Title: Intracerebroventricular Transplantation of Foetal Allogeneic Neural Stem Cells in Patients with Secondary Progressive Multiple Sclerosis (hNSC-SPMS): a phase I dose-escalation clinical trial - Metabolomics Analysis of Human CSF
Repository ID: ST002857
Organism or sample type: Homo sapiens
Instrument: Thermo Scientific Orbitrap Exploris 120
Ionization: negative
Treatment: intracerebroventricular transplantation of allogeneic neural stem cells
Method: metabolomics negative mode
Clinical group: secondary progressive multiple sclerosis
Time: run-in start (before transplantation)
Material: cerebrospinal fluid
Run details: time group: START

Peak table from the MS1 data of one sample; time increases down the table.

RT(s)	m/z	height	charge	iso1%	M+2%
125	489.1470	9.6e4	-	-	-
125	790.5601	8.8e4	-	-	-
125	465.3073	7.9e4	-	-	-
125	749.5320	7.9e4	-	-	-
125	281.0155	6.8e4	-	-	-
125	307.2001	6.5e4	-	-	-
125	237.1496	1.2e6	1	11	-
125	357.1227	5.7e5	-	-	-
125	301.0057	5.5e5	-	-	-
125	366.1635	2.3e5	-	-	-
125	655.1591	1.7e5	-	-	-
125	135.8948	1.7e5	-	-	-
125	241.1809	1.6e5	-	-	-
125	806.5848	1.4e5	-	-	-
125	381.1955	1.2e5	-	-	-
125	219.1026	1.2e5	-	-	-
125	285.2071	1.1e5	-	-	-
125	132.9002	1.1e5	-	-	-
125	744.1396	1.0e5	-	-	-
125	888.5761	9.8e4	-	-	-
125	404.3282	9.5e4	-	-	-
125	473.4032	9.4e4	-	-	-
125	509.3620	9.2e4	-	-	-
125	845.5722	9.2e4	-	-	-
125	366.2682	8.5e4	-	-	-
125	667.1954	7.7e4	-	-	-
125	89.0244	7.7e5	-	-	-
125	353.2065	1.7e5	-	-	-
125	421.0301	1.6e5	-	-	-
125	834.5287	1.5e5	-	-	-
125	895.1542	1.3e5	-	-	-
125	430.1818	1.0e5	-	-	-
125	241.2173	9.0e4	-	-	-
125	359.2623	9.0e4	-	-	-
125	794.5477	7.9e4	-	-	-
125	155.8741	7.8e4	-	-	-
125	213.1496	7.5e5	1	11	-
125	417.3406	2.1e5	-	-	-
125	205.0869	2.0e5	-	-	-
125	405.2677	1.5e5	-	-	-
125	125.9004	1.3e5	-	-	-
125	283.1915	1.1e5	-	-	-
125	413.1663	1.1e5	-	-	-
126	391.3149	5.0e5	-	-	-
126	271.1915	4.7e5	-	-	-
126	852.5760	3.1e5	-	-	-
126	293.1758	2.8e5	-	-	-
126	803.1967	2.6e5	-	-	-
126	403.3248	2.6e5	-	-	-
126	788.5455	2.2e5	-	-	-
126	804.1975	2.2e5	1	66	-
126	253.2173	1.6e5	-	-	-
126	155.1077	9.1e4	-	-	-
126	808.5126	8.9e4	1	67	-
126	311.2227	8.3e4	-	-	-
126	803.1055	7.0e4	-	-	-
126	533.4064	7.1e5	-	-	-
126	366.2220	6.7e5	-	-	-
126	391.3060	6.6e5	1	25	-
126	425.1853	5.7e5	-	-	-
126	335.1173	5.4e5	-	-	-
126	520.3938	4.6e5	-	-	-
126	597.0988	3.5e5	1	44	-
126	306.1968	3.5e5	-	-	-
126	673.0970	3.3e5	-	-	-
126	893.1559	2.5e5	-	-	-
126	166.0510	2.4e5	-	-	-
126	118.9269	1.5e5	-	-	-
126	743.1390	1.5e5	-	-	-
126	158.9391	1.3e5	-	-	-
126	379.0546	1.2e5	-	-	-
126	685.1514	8.6e4	-	-	-
126	579.3576	7.7e4	-	-	-
126	407.2833	7.3e4	-	-	-
126	450.2964	6.9e4	-	-	-
126	896.1555	6.8e4	-	-	-
126	371.1383	3.2e5	-	-	-
127	375.0243	1.4e6	-	-	-
127	166.0405	1.3e6	-	-	-
127	167.0377	9.1e5	-	-	-
127	283.2643	5.6e5	-	-	-
127	298.0466	1.4e6	-	-	-
127	299.0442	1.4e6	-	-	-
127	74.9908	1.3e6	-	-	-
127	242.0382	1.0e6	-	-	-
127	277.0331	8.9e5	-	-	-
127	840.5758	8.9e5	-	-	-
127	301.0057	6.7e5	-	-	-
127	93.0191	6.5e5	-	-	-
127	92.0217	5.6e5	-	-	-
127	855.5948	5.0e5	-	-	-
127	443.1958	4.3e5	-	-	-
127	792.5760	1.2e6	-	-	-
127	379.2162	9.4e5	-	-	-
127	126.9647	8.6e5	-	-	-
127	387.0971	5.2e5	-	-	-
127	850.5596	4.7e5	-	-	-
127	545.2643	8.0e5	-	-	-
128	301.0778	1.2e6	-	-	-
128	854.5914	8.1e5	-	-	-
